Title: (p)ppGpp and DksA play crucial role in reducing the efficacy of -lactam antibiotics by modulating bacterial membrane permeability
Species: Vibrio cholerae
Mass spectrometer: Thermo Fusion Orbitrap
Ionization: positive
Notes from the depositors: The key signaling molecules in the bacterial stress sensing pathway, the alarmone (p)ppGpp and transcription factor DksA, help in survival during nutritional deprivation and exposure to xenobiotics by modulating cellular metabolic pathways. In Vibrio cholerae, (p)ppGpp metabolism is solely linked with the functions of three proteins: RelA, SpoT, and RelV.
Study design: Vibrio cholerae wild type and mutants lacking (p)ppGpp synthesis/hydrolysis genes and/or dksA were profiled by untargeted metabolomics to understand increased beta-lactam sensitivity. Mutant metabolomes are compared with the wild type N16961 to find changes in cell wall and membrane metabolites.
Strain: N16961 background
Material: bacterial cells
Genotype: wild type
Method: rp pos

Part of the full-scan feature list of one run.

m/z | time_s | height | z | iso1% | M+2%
217.1588 | 809 | 5.3e3 | - | - | -
119.0704 | 809 | 5.2e3 | - | - | -
166.9557 | 811 | 4.3e3 | - | - | -
165.0910 | 812 | 2.8e4 | - | - | -
129.0545 | 812 | 1.1e4 | - | - | -
112.0839 | 812 | 5.0e3 | - | - | -
306.2429 | 814 | 6.4e3 | - | - | -
136.1050 | 814 | 6.2e3 | - | - | -
167.9716 | 814 | 5.3e3 | - | - | -
145.0972 | 814 | 5.1e3 | - | - | -
374.1030 | 818 | 6.5e3 | - | - | -
149.0449 | 818 | 4.9e3 | - | - | -
183.1015 | 819 | 1.4e4 | - | - | -
194.1469 | 819 | 7.7e3 | - | - | -
207.2108 | 819 | 5.5e3 | - | - | -
112.0758 | 819 | 5.1e3 | - | - | -
83.0493 | 821 | 5.1e3 | - | - | -
289.2375 | 821 | 4.9e3 | - | - | -
191.1278 | 821 | 4.9e3 | - | - | -
231.1592 | 823 | 5.5e3 | - | - | -
141.0910 | 826 | 2.0e4 | - | - | -
107.0492 | 828 | 5.6e3 | - | - | -
175.0358 | 830 | 5.7e3 | - | - | -
165.0910 | 834 | 3.1e4 | - | - | -
